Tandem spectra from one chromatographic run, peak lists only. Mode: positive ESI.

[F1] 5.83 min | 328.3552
m/z | intensità
--- | ---
310.3091 | 100
311.3155 | 32
292.3008 | 15
149.0571 | 11
293.2811 | 8
313.0576 | 8
149.0947 | 7
181.1610 | 7
179.9508 | 7
308.2742 | 6

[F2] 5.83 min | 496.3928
m/z | intensità
--- | ---
184.0724 | 100
261.1090 | 76
124.9984 | 54
478.3335 | 49
104.1047 | 47
391.2062 | 37
478.1491 | 37
196.9082 | 35
136.1227 | 34
159.1540 | 34

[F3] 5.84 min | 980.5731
m/z | intensità
--- | ---
363.2290 | 100
903.4219 | 59
159.1148 | 57
169.0961 | 53
129.0688 | 47
157.1006 | 44
904.4256 | 41
207.1157 | 40
117.0667 | 38
147.1179 | 36

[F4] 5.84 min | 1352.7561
m/z | intensità
--- | ---
1297.5381 | 100
1237.5280 | 88
1177.5099 | 67
1238.5145 | 63
1178.5067 | 59
1298.5450 | 50
453.2810 | 41
1057.4542 | 37
249.1287 | 36
145.0992 | 35

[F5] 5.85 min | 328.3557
m/z | intensità
--- | ---
310.3093 | 100
311.3125 | 23
149.0596 | 18
292.2975 | 13
280.3033 | 11
241.0326 | 8
264.1599 | 8
121.0991 | 7
281.2996 | 7
303.2841 | 7

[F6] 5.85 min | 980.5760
m/z | intensità
--- | ---
903.4188 | 100
303.2105 | 85
625.2975 | 76
183.1159 | 74
904.4280 | 71
685.3062 | 63
363.2362 | 58
221.1293 | 54
131.0866 | 52
205.1036 | 51

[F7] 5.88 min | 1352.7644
m/z | intensità
--- | ---
1237.5334 | 100
1177.5022 | 94
1297.5372 | 87
1118.4822 | 58
555.3071 | 55
207.1143 | 49
1238.5369 | 46
252.1465 | 39
193.1001 | 38
1117.5037 | 38

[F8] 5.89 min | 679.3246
m/z | intensità
--- | ---
337.1040 | 100
365.1350 | 73
338.1080 | 20
366.1397 | 17
337.1992 | 6
339.1098 | 5
338.1753 | 3
444.0909 | 2
677.4207 | 2
367.1420 | 2

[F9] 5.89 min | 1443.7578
m/z | intensità
--- | ---
1384.5826 | 100
1383.5798 | 97
1385.5927 | 35
1325.5757 | 33
1263.5299 | 31
1323.5670 | 29
1439.6517 | 29
181.1008 | 27
1203.5150 | 26
701.3757 | 25

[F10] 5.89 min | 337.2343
m/z | intensità
--- | ---
133.1055 | 100
337.2366 | 79
206.1083 | 74
281.2403 | 71
124.9893 | 68
285.0944 | 68
228.0986 | 65
275.0827 | 62
293.0277 | 56

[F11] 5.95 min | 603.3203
m/z | intensità
--- | ---
365.1349 | 100
261.1080 | 90
366.1381 | 40
262.1130 | 29
367.1382 | 14
345.7396 | 12
213.1781 | 10
233.1923 | 10
346.2944 | 10
261.8963 | 10

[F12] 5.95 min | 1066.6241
m/z | intensità
--- | ---
989.4473 | 100
389.2468 | 95
167.0854 | 77
209.1339 | 77
711.3464 | 71
651.3143 | 66
197.1328 | 59
771.3544 | 59
990.4659 | 50
93.0699 | 47

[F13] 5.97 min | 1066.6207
m/z | intensità
--- | ---
989.4642 | 100
509.2952 | 94
249.1704 | 80
771.3467 | 79
145.0986 | 67
591.2841 | 67
711.3329 | 57
651.3058 | 55
449.2634 | 52
891.3925 | 52

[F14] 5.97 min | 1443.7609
m/z | intensità
--- | ---
1384.6003 | 100
1383.5891 | 79
1323.5632 | 76
1385.5881 | 71
581.3299 | 59
1324.5616 | 57
821.4036 | 46
1264.5348 | 46
521.3040 | 37
461.2889 | 35

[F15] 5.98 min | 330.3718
m/z | intensità
--- | ---
149.0593 | 100
312.3256 | 35
105.0316 | 18
150.0644 | 9
313.3228 | 6
294.3148 | 5
282.3100 | 5
139.1105 | 3
157.1040 | 3
254.1173 | 3

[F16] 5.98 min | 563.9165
m/z | intensità
--- | ---
561.3795 | 100
561.8809 | 62
149.0573 | 24
233.1898 | 16
277.2189 | 13
552.8668 | 12
177.1114 | 12
341.1042 | 11
562.3794 | 11
102.0667 | 11

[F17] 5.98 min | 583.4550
m/z | intensità
--- | ---
574.8773 | 100
233.1876 | 63
581.2581 | 55
575.3824 | 49
133.0881 | 46
277.2172 | 37
267.1577 | 36
574.9528 | 35
435.7998 | 34
102.0679 | 33

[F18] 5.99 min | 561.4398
m/z | intensità
--- | ---
553.3645 | 100
555.3380 | 74
553.8623 | 61
552.8709 | 57
233.1928 | 47
102.0659 | 42
559.3259 | 40
295.6852 | 39
407.2088 | 34
496.8180 | 34

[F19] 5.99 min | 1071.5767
m/z | intensità
--- | ---
831.3788 | 100
711.3392 | 95
117.0710 | 70
167.0854 | 70
209.1324 | 68
195.1172 | 67
107.0861 | 63
241.1562 | 63
891.4056 | 63
197.1337 | 62

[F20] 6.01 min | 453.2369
m/z | intensità
--- | ---
121.0655 | 100
177.1121 | 84
209.1182 | 74
295.0721 | 74
251.0743 | 57
287.1527 | 53
451.1270 | 49
133.0867 | 47
233.1900 | 40
260.1747 | 38

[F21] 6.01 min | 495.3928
m/z | intensità
--- | ---
486.8255 | 100
487.3289 | 68
487.8324 | 36
430.7629 | 35
489.3061 | 23
119.0881 | 20
489.7999 | 20
363.1867 | 17
133.0872 | 17
141.1155 | 16

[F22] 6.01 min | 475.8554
m/z | intensità
--- | ---
464.8142 | 100
473.3261 | 78
467.2924 | 76
473.8227 | 61
465.3195 | 49
277.2196 | 44
409.2490 | 42
411.7312 | 40
411.2267 | 35
474.3251 | 33

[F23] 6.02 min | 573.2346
m/z | intensità
--- | ---
337.1032 | 100
365.1364 | 37
261.1093 | 32
338.1081 | 11
233.0835 | 9
149.0547 | 9
284.1787 | 8
477.1671 | 8
571.3679 | 8
335.2076 | 7

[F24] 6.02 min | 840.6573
m/z | intensità
--- | ---
823.5422 | 100
233.1886 | 83
121.0631 | 30
273.1275 | 30
824.5530 | 27
838.4518 | 27
277.2139 | 25
427.7806 | 22
739.3217 | 22
837.5449 | 22

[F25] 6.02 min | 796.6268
m/z | intensità
--- | ---
780.5145 | 100
779.5206 | 90
233.1898 | 81
147.0788 | 56
277.2120 | 55
149.0964 | 44
234.1984 | 44
133.1017 | 40
131.0810 | 36
123.1203 | 31

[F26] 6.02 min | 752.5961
m/z | intensità
--- | ---
233.1879 | 100
735.4926 | 94
133.0858 | 60
736.4960 | 50
147.0791 | 36
277.2147 | 35
177.1145 | 31
665.3137 | 24
696.4074 | 22
429.7073 | 22

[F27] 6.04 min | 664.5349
m/z | intensità
--- | ---
365.1337 | 100
647.4373 | 94
648.4431 | 50
163.0776 | 47
366.1424 | 42
491.7432 | 34
105.0326 | 33
362.1323 | 31
323.1812 | 23
383.1395 | 20

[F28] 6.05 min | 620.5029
m/z | intensità
--- | ---
604.4141 | 100
603.4089 | 95
177.1136 | 39
222.1445 | 27
491.2994 | 27
277.2116 | 24
449.2116 | 24
124.0796 | 22
125.0961 | 22
127.0807 | 22

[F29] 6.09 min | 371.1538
m/z | intensità
--- | ---
105.0330 | 100
163.0750 | 88
164.0781 | 15
309.1003 | 12
310.0934 | 8
237.0002 | 7
235.0045 | 6
368.1427 | 5
212.9860 | 5
164.9967 | 5

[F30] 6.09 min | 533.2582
m/z | intensità
--- | ---
362.1279 | 100
503.1383 | 11
363.1304 | 9
399.1111 | 9
163.0751 | 8
105.0335 | 8
381.1010 | 6
504.1417 | 3
364.1273 | 2
521.1461 | 2

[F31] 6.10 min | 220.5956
m/z | intensità
--- | ---
209.0641 | 100
105.0328 | 65
218.0703 | 58
163.0775 | 39
197.0166 | 26
179.0001 | 25
215.0202 | 20
160.9915 | 19
210.0652 | 17
200.0615 | 16

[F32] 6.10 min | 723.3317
m/z | intensità
--- | ---
381.1092 | 100
382.1119 | 29
383.1104 | 13
379.1487 | 9
384.1122 | 6
105.0331 | 4
365.1338 | 3
366.1388 | 3
227.0550 | 3
391.1356 | 3

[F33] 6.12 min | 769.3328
m/z | intensità
--- | ---
427.1057 | 100
428.1096 | 29
445.1173 | 24
163.0748 | 15
160.9923 | 12
446.1208 | 10
105.0348 | 9
197.0110 | 9
178.9993 | 9
557.7706 | 8

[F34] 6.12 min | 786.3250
m/z | intensità
--- | ---
462.1074 | 100
444.0980 | 86
163.0740 | 38
463.1146 | 31
445.0958 | 28
105.0326 | 12
446.0799 | 12
178.9979 | 11
160.9907 | 11
106.0346 | 10

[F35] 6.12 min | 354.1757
m/z | intensità
--- | ---
105.0339 | 100
163.0755 | 63
293.1197 | 27
106.0346 | 18
297.1811 | 17
294.1180 | 16
305.1199 | 16
295.1248 | 14
239.2458 | 14
91.0536 | 13

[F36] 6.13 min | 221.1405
m/z | intensità
--- | ---
105.0332 | 100
163.0748 | 46
197.0109 | 37
160.9910 | 21
117.0005 | 19
215.0207 | 19
209.0633 | 15
179.0013 | 14
106.0362 | 13
150.9813 | 13

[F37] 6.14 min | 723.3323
m/z | intensità
--- | ---
381.1106 | 100
382.1119 | 23
383.1086 | 13
384.1093 | 2
707.4802 | 2
720.4531 | 2
95.0851 | 2
291.2181 | 2
264.1892 | 2
169.1028 | 2

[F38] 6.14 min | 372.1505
m/z | intensità
--- | ---
105.0326 | 100
163.0756 | 91
370.1140 | 53
106.0359 | 19
164.0796 | 19
354.3381 | 12
309.0948 | 12
355.3312 | 10
253.0187 | 9
341.0316 | 8

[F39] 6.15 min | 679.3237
m/z | intensità
--- | ---
365.1363 | 100
337.1045 | 25
366.1395 | 22
338.1096 | 12
367.1412 | 6
337.2033 | 3
368.1500 | 2
163.0765 | 2
319.1962 | 2
320.1960 | 2

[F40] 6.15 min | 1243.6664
m/z | intensità
--- | ---
1063.4779 | 100
1183.5106 | 72
1123.5040 | 66
1004.4483 | 55
1124.4979 | 48
1003.4498 | 47
1184.4973 | 41
883.4116 | 41
381.2588 | 36
1184.5677 | 36

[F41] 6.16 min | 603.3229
m/z | intensità
--- | ---
365.1356 | 100
366.1384 | 43
261.1069 | 23
367.1381 | 5
403.1443 | 5
487.2667 | 5
506.2303 | 5
293.2219 | 5
105.0338 | 5
271.1891 | 5

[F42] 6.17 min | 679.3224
m/z | intensità
--- | ---
365.1360 | 100
337.1042 | 39
366.1391 | 18
338.1067 | 5
367.1395 | 3

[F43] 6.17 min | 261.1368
m/z | intensità
--- | ---
153.0683 | 100
259.1196 | 96
245.0374 | 92
259.0889 | 92
125.0895 | 77
125.1095 | 77
134.0731 | 77
203.1394 | 77
245.2303 | 73
258.1169 | 73

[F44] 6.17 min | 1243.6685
m/z | intensità
--- | ---
1063.4840 | 100
1183.5162 | 96
1123.4899 | 78
1003.4540 | 75
883.4111 | 74
943.4420 | 68
1184.5125 | 62
884.4384 | 61
501.3015 | 55
621.3376 | 50

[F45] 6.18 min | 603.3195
m/z | intensità
--- | ---
365.1335 | 100
366.1364 | 28
261.1093 | 22
262.1108 | 9
235.7957 | 6
601.3753 | 6
142.1283 | 6
215.1423 | 6
241.1934 | 6
297.1949 | 6

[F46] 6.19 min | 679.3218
m/z | intensità
--- | ---
365.1355 | 100
337.1044 | 54
366.1397 | 25
338.1062 | 13
367.1432 | 6
337.2073 | 3
368.1395 | 2
339.1093 | 2
509.9234 | 2
311.2418 | 2

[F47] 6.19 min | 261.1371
m/z | intensità
--- | ---
245.2221 | 100
105.0726 | 92
241.1162 | 73
123.1138 | 70
133.0735 | 68
240.1108 | 65
105.0298 | 62
149.0948 | 62
161.1240 | 62
117.0661 | 59

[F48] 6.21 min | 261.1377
m/z | intensità
--- | ---
245.2239 | 100
151.1151 | 47
109.1008 | 41
169.9639 | 39
107.0833 | 36
119.0621 | 36
148.1228 | 36
163.1518 | 36
192.9113 | 36
259.1145 | 36

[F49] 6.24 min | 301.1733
m/z | intensità
--- | ---
275.1558 | 100
121.0620 | 66
187.1452 | 66
157.0318 | 63
245.2210 | 63
123.0455 | 61
171.1064 | 61
246.0811 | 61
91.0631 | 58
106.0326 | 58

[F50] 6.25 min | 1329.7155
m/z | intensità
--- | ---
1209.5356 | 100
1269.5493 | 99
1270.5565 | 92
1210.5342 | 86
1029.4711 | 70
1150.5004 | 67
647.3557 | 65
1271.5635 | 48
407.2755 | 45
1030.4519 | 43

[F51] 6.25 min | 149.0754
m/z | intensità
--- | ---
121.0296 | 100
105.0323 | 92
147.1180 | 25
130.0271 | 24
131.0538 | 24
133.0070 | 23
130.0044 | 21

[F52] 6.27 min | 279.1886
m/z | intensità
--- | ---
149.0234 | 100
150.0270 | 15
121.0292 | 13
151.0281 | 3
167.0337 | 3
205.0835 | 2
122.0299 | 2
245.2230 | 2
93.0341 | 2
219.2071 | 1

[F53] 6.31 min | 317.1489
m/z | intensità
--- | ---
149.0593 | 100
105.0327 | 22
150.0643 | 9
223.0523 | 8
251.0711 | 7
106.0379 | 6
200.0988 | 6
191.0381 | 6
212.0881 | 5
271.0648 | 5

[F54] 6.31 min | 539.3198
m/z | intensità
--- | ---
261.1103 | 100
117.0918 | 20
507.3716 | 18
262.1106 | 17
301.1340 | 16
173.1492 | 14
537.3358 | 12
183.0768 | 11
229.1479 | 11
123.0123 | 11

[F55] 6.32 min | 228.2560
m/z | intensità
--- | ---
186.9595 | 100
128.9546 | 68
109.1016 | 65
145.9271 | 60
105.0338 | 59
163.9401 | 56
195.1074 | 56
149.0605 | 51
142.9661 | 43
205.0508 | 43

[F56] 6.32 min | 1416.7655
m/z | intensità
--- | ---
1356.5862 | 100
1355.5804 | 87
1296.5792 | 51
1295.5663 | 46
1297.5642 | 43
935.4445 | 29
1115.4910 | 29
1235.5499 | 29
494.3129 | 28
1237.5609 | 28

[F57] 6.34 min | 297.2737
m/z | intensità
--- | ---
169.1222 | 100
279.2317 | 50
123.1153 | 20
170.1241 | 19
109.1008 | 15
155.1406 | 15
280.2388 | 13
277.2161 | 12
209.1541 | 12
127.1111 | 12

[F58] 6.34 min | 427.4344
m/z | intensità
--- | ---
324.3263 | 100
325.3269 | 27
326.3345 | 11
156.9794 | 8
187.1478 | 8
143.0089 | 8
167.1041 | 7
107.0381 | 7
153.0928 | 7
223.9708 | 7

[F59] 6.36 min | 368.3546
m/z | intensità
--- | ---
366.1384 | 100
106.0859 | 59
307.2622 | 18
350.3067 | 9
365.1373 | 9
275.2002 | 6
263.2379 | 6
245.2284 | 5
263.0916 | 5
183.1064 | 4

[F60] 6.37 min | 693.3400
m/z | intensità
--- | ---
379.1512 | 100
380.1538 | 67
337.1059 | 30
681.9761 | 19
690.4995 | 18
338.1046 | 18
381.1570 | 14
338.9675 | 12
278.8782 | 11
233.0862 | 10

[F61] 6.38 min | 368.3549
m/z | intensità
--- | ---
366.1401 | 100
106.0869 | 49
350.3062 | 13
307.2590 | 12
339.1726 | 10
153.1347 | 9
179.1411 | 9
233.0317 | 8
263.2432 | 8
197.1245 | 8

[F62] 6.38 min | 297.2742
m/z | intensità
--- | ---
183.1374 | 100
251.2359 | 82
169.1586 | 30
261.2240 | 24
279.2306 | 20
184.1422 | 18
135.1156 | 16
252.2402 | 16
95.0865 | 11
141.1288 | 9

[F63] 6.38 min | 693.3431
m/z | intensità
--- | ---
379.1497 | 100
337.1030 | 61
380.1518 | 19
365.1355 | 16
690.9949 | 11
208.1142 | 10
338.1130 | 9
691.4010 | 9
668.6003 | 8
550.9062 | 8

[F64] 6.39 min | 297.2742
m/z | intensità
--- | ---
183.1366 | 100
251.2373 | 49
279.2332 | 37
153.1260 | 36
261.2199 | 22
184.1427 | 16
243.2101 | 15
169.1589 | 14
262.2249 | 13
280.2366 | 12

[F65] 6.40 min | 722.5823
m/z | intensità
--- | ---
379.1518 | 100
365.1354 | 97
705.4794 | 46
706.4863 | 38
366.1350 | 32
380.1636 | 32
247.2060 | 29
135.0833 | 24
410.7206 | 24
564.8009 | 23

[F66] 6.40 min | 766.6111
m/z | intensità
--- | ---
749.5020 | 100
764.5005 | 67
247.2019 | 51
706.3753 | 43
314.0928 | 42
487.2043 | 42
223.1445 | 40
337.0953 | 40
594.2869 | 40
481.6774 | 39

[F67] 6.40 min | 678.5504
m/z | intensità
--- | ---
365.1357 | 100
337.1045 | 57
366.1426 | 16
338.1082 | 13
661.4562 | 7
247.2000 | 7
133.0825 | 5
380.1476 | 5
379.1488 | 4
662.4501 | 4

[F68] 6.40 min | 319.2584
m/z | intensità
--- | ---
105.0318 | 100
139.1105 | 100
111.0785 | 96
150.0653 | 96
129.0879 | 84
248.2471 | 84
265.2553 | 76
286.1531 | 76
283.2736 | 68

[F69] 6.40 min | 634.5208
m/z | intensità
--- | ---
337.1051 | 100
617.4244 | 40
338.1085 | 24
291.2354 | 15
319.2204 | 14
491.2780 | 11
177.1236 | 11
375.1881 | 10
618.4306 | 10
319.3045 | 10

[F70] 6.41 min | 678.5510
m/z | intensità
--- | ---
365.1353 | 100
337.1040 | 43
366.1385 | 22
661.4539 | 14
338.1060 | 8
133.0861 | 7
247.2033 | 6
676.5264 | 5
353.2002 | 5
380.1607 | 4

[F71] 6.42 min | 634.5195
m/z | intensità
--- | ---
617.4244 | 100
618.4304 | 77
337.1071 | 73
292.2312 | 24
353.2180 | 21
147.0770 | 19
97.1042 | 17
221.1371 | 16
107.0525 | 16
334.2438 | 16

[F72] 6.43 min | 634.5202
m/z | intensità
--- | ---
617.4243 | 100
133.0860 | 44
618.4297 | 37
337.1041 | 32
221.1367 | 24
335.2538 | 17
291.2318 | 16
316.1681 | 16
619.4221 | 15
247.2054 | 15

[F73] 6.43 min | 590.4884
m/z | intensità
--- | ---
573.3981 | 100
447.2618 | 41
574.3983 | 38
575.4092 | 38
177.1116 | 23
291.2304 | 23
335.2581 | 21
121.0641 | 21
265.1645 | 19
133.0843 | 16

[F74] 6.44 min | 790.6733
m/z | intensità
--- | ---
788.5712 | 100
773.5635 | 44
133.0882 | 37
774.5613 | 37
365.1547 | 33
481.5770 | 27
481.2255 | 23
177.1199 | 22
529.9053 | 22
291.2405 | 21

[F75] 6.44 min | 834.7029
m/z | intensità
--- | ---
832.5980 | 100
817.5897 | 36
716.3124 | 25
105.0338 | 25
116.1214 | 25
328.1364 | 25
636.6900 | 25
307.2036 | 24
315.2143 | 24
671.3740 | 24

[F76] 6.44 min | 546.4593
m/z | intensità
--- | ---
529.3708 | 100
337.1025 | 48
291.2291 | 32
403.2351 | 29
530.3770 | 26
135.0809 | 18
133.0898 | 18
531.3719 | 16
247.2031 | 15
335.2544 | 14

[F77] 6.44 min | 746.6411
m/z | intensità
--- | ---
744.5470 | 100
729.5385 | 94
730.5405 | 34
133.0888 | 28
744.4450 | 25
268.2310 | 22
547.3331 | 20
353.2255 | 20
374.2298 | 20
227.2318 | 18

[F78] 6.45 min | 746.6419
m/z | intensità
--- | ---
744.5468 | 100
729.5376 | 71
133.0852 | 39
177.1058 | 39
730.5509 | 36
727.5211 | 35
134.0891 | 26
601.4622 | 26
688.3809 | 24
315.2970 | 23

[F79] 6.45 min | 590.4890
m/z | intensità
--- | ---
573.3960 | 100
574.4000 | 30
309.1861 | 27
177.1151 | 25
586.8798 | 22
133.0849 | 21
188.1037 | 20
247.2050 | 20
397.2897 | 18
291.2374 | 18

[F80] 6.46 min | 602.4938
m/z | intensità
--- | ---
365.1362 | 100
594.4151 | 37
600.3788 | 26
233.0797 | 23
381.0928 | 23
366.1387 | 20
261.1083 | 19
593.9182 | 18
600.8756 | 15
133.0848 | 14

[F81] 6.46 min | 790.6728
m/z | intensità
--- | ---
788.5704 | 100
774.5593 | 46
133.0858 | 46
365.1377 | 38
771.5488 | 35
773.5710 | 26
223.0316 | 22
177.1165 | 21
240.1292 | 21
283.1643 | 21

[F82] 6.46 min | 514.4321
m/z | intensità
--- | ---
505.8611 | 100
506.3619 | 66
508.3447 | 49
133.0844 | 28
506.8595 | 23
298.7391 | 19
512.4177 | 19
494.3482 | 18
233.0765 | 17
497.3482 | 14

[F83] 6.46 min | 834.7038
m/z | intensità
--- | ---
832.5997 | 100
817.5883 | 59
197.1288 | 43
111.1161 | 38
309.1922 | 30
133.0853 | 27
382.7313 | 27
597.0235 | 27
684.1481 | 27
818.5909 | 27

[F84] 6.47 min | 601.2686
m/z | intensità
--- | ---
365.1362 | 100
133.0857 | 55
593.9147 | 42
594.4232 | 40
233.0812 | 40
261.1103 | 35
594.9233 | 30
177.1118 | 29
596.3983 | 28
366.1472 | 25

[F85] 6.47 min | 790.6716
m/z | intensità
--- | ---
788.5723 | 100
774.5664 | 91
773.5577 | 64
611.8093 | 28
133.0889 | 27
316.2884 | 27
771.5355 | 27
298.7701 | 23
591.3679 | 21
762.8550 | 21

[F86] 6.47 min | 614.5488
m/z | intensità
--- | ---
597.4585 | 100
612.4628 | 56
598.4568 | 54
221.1368 | 47
337.1008 | 41
415.2521 | 40
133.0857 | 28
177.1119 | 23
319.2233 | 21
109.0987 | 19

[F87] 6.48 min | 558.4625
m/z | intensità
--- | ---
549.8891 | 100
556.3497 | 79
556.8480 | 71
550.3893 | 62
133.0860 | 53
552.3671 | 34
554.8881 | 33
261.1083 | 28
177.1110 | 25
550.6883 | 25

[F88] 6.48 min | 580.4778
m/z | intensità
--- | ---
163.0747 | 100
149.0593 | 63
341.1035 | 31
105.0333 | 28
193.0853 | 24
221.1162 | 23
572.3985 | 22
133.0842 | 17
572.9021 | 16
578.3649 | 15

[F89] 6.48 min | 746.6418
m/z | intensità
--- | ---
744.5453 | 100
729.5314 | 93
548.3380 | 32
730.5422 | 28
327.2043 | 27
315.2862 | 24
133.0875 | 23
309.1856 | 21
731.5444 | 21
547.3222 | 19

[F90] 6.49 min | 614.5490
m/z | intensità
--- | ---
612.4695 | 100
597.4584 | 100
598.4595 | 77
337.1037 | 64
415.2590 | 44
177.1111 | 26
223.1533 | 23
133.0847 | 22
595.4448 | 21
266.1587 | 20

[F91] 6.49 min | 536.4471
m/z | intensità
--- | ---
527.8745 | 100
534.3364 | 85
528.3800 | 72
534.8408 | 56
528.8758 | 47
133.0861 | 38
530.3535 | 38
530.8522 | 25
533.3871 | 24
533.8623 | 22

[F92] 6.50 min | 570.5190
m/z | intensità
--- | ---
553.4304 | 100
133.0844 | 40
177.1101 | 40
568.4401 | 39
551.4113 | 37
554.4319 | 37
199.1236 | 29
271.2655 | 25
371.2260 | 22
221.1402 | 22

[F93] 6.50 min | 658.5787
m/z | intensità
--- | ---
641.4854 | 100
656.4924 | 67
642.4858 | 58
639.4697 | 37
133.0841 | 29
177.1094 | 27
459.2750 | 22
178.1106 | 20
102.0679 | 19
271.2561 | 18

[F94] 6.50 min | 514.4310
m/z | intensità
--- | ---
505.8640 | 100
508.3396 | 38
506.3685 | 33
512.3248 | 32
512.8234 | 25
133.0865 | 23
506.8634 | 23
508.8408 | 21
177.1120 | 17
509.3430 | 13

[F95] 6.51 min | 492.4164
m/z | intensità
--- | ---
483.6784 | 100
486.1557 | 43
490.1371 | 37
484.1814 | 33
486.6571 | 32
133.0383 | 18
485.1831 | 17
484.6809 | 15
487.1566 | 14
177.0511 | 13

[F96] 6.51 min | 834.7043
m/z | intensità
--- | ---
817.2936 | 100
818.2956 | 45
832.3065 | 44
133.0381 | 41
832.0657 | 32
253.9129 | 28
428.1181 | 28
807.5770 | 25
127.1050 | 24
143.0246 | 23

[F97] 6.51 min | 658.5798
m/z | intensità
--- | ---
641.2538 | 100
656.2617 | 42
642.2578 | 31
639.2333 | 31
459.1179 | 27
221.0615 | 26
177.0478 | 25
309.0795 | 21
460.1212 | 20
643.2687 | 19

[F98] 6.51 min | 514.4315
m/z | intensità
--- | ---
505.6829 | 100
508.1623 | 37
506.1837 | 36
508.6605 | 22
133.0395 | 18
406.1109 | 13
506.6842 | 13
512.1400 | 12
512.2319 | 10
113.0885 | 10

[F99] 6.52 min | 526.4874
m/z | intensità
--- | ---
509.2201 | 100
327.0857 | 70
133.0389 | 64
177.0480 | 55
507.2062 | 45
510.2284 | 42
221.0606 | 31
524.2290 | 26
428.1112 | 18
316.1819 | 18

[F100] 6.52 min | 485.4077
m/z | intensità
--- | ---
476.6711 | 100
483.6780 | 99
482.2329 | 94
465.2128 | 66
133.0376 | 65
483.2334 | 58
477.1730 | 55
479.1507 | 48
384.0934 | 38
283.0726 | 23

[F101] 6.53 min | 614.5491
m/z | intensità
--- | ---
597.2450 | 100
612.2495 | 44
598.2437 | 37
133.0385 | 28
595.2296 | 20
415.1042 | 19
221.0596 | 18
599.2533 | 17
309.0779 | 11
596.2410 | 11

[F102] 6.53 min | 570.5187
m/z | intensità
--- | ---
553.2352 | 100
133.0385 | 38
177.0484 | 36
371.0940 | 31
554.2391 | 30
568.2399 | 16
336.9831 | 11
221.0566 | 11
199.0533 | 10
551.2187 | 9

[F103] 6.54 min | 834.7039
m/z | intensità
--- | ---
817.5881 | 100
818.5856 | 50
133.0862 | 33
177.1125 | 23
271.2632 | 16
832.5916 | 14
265.1658 | 14
193.1031 | 12
309.1907 | 11
221.1388 | 11

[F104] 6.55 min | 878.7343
m/z | intensità
--- | ---
861.6119 | 100
133.0842 | 72
862.6331 | 58
177.1134 | 52
222.1416 | 51
876.6229 | 46
315.2918 | 44
127.1502 | 40
863.6182 | 37
271.2654 | 36

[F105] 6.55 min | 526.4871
m/z | intensità
--- | ---
509.4045 | 100
327.1999 | 48
510.4081 | 30
507.3875 | 26
133.0853 | 23
177.1128 | 21
511.4106 | 13
221.1382 | 13
328.2047 | 11
524.4143 | 10

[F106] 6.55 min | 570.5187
m/z | intensità
--- | ---
553.4290 | 100
371.2254 | 48
133.0854 | 45
554.4333 | 43
221.1367 | 34
551.4193 | 31
309.1901 | 29
568.4451 | 26
538.3404 | 21
337.1060 | 19

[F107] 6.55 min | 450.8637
m/z | intensità
--- | ---
442.3005 | 100
351.1994 | 61
439.8257 | 56
442.8018 | 54
440.3268 | 54
133.0854 | 46
177.1104 | 39
362.2229 | 32
221.1380 | 29
340.2064 | 28

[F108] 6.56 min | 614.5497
m/z | intensità
--- | ---
597.4564 | 100
598.4589 | 33
133.0856 | 24
177.1134 | 17
415.2537 | 17
221.1371 | 15
271.2615 | 13
612.4653 | 12
315.2904 | 11
599.4647 | 10

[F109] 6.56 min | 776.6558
m/z | intensità
--- | ---
759.5443 | 100
773.5628 | 66
774.5660 | 59
133.0858 | 53
177.1114 | 49
760.5487 | 47
221.1368 | 33
271.2606 | 29
591.3610 | 29
316.2907 | 28

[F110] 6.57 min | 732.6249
m/z | intensità
--- | ---
715.5193 | 100
729.5352 | 58
177.1120 | 52
133.0851 | 47
221.1393 | 45
730.5367 | 39
309.1886 | 31
716.5170 | 31
301.2745 | 27
257.2472 | 27

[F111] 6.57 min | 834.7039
m/z | intensità
--- | ---
817.5888 | 100
818.5909 | 66
133.0855 | 49
832.5970 | 33
221.1373 | 29
353.2147 | 20
427.1531 | 20
614.2453 | 19
821.5796 | 19
271.3101 | 17

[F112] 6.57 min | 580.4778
m/z | intensità
--- | ---
571.9038 | 100
574.3799 | 44
177.1100 | 43
572.4013 | 42
572.9049 | 39
133.0849 | 38
102.0666 | 21
480.8002 | 21
575.3910 | 20
577.4175 | 18

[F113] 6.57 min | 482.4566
m/z | intensità
--- | ---
465.3773 | 100
283.1751 | 80
466.3759 | 35
133.0849 | 32
177.1105 | 24
284.1795 | 20
463.3622 | 18
221.1363 | 16
271.2615 | 12
277.1044 | 10

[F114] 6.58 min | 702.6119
m/z | intensità
--- | ---
685.5101 | 100
133.0859 | 34
686.5112 | 34
177.1113 | 22
365.1341 | 21
315.2906 | 14
271.2628 | 13
503.3081 | 13
504.3119 | 9
221.1377 | 8

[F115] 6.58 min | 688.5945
m/z | intensità
--- | ---
671.4923 | 100
133.0843 | 41
672.4969 | 38
685.5059 | 31
257.2445 | 31
177.1119 | 27
221.1370 | 22
686.5134 | 21
503.3036 | 21
309.1913 | 20

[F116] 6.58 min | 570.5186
m/z | intensità
--- | ---
553.4295 | 100
371.2256 | 37
554.4333 | 30
177.1126 | 23
221.1376 | 20
133.0872 | 17
315.2903 | 15
353.2155 | 10
538.8431 | 9
199.1235 | 9

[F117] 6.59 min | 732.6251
m/z | intensità
--- | ---
729.5320 | 100
715.5182 | 73
716.5283 | 55
265.1620 | 46
221.1378 | 43
177.1101 | 41
133.0836 | 39
219.1207 | 39
301.2700 | 38
547.3251 | 34

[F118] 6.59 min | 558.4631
m/z | intensità
--- | ---
549.8900 | 100
550.3903 | 77
133.0860 | 71
550.8891 | 43
552.3665 | 38
163.0775 | 32
556.4393 | 29
102.0671 | 28
177.1115 | 27
458.7846 | 26

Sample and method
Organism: Homo sapiens
MS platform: maXis
Study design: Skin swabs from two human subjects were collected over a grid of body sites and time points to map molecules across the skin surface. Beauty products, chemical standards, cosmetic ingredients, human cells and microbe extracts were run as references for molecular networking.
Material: skin swab
Project: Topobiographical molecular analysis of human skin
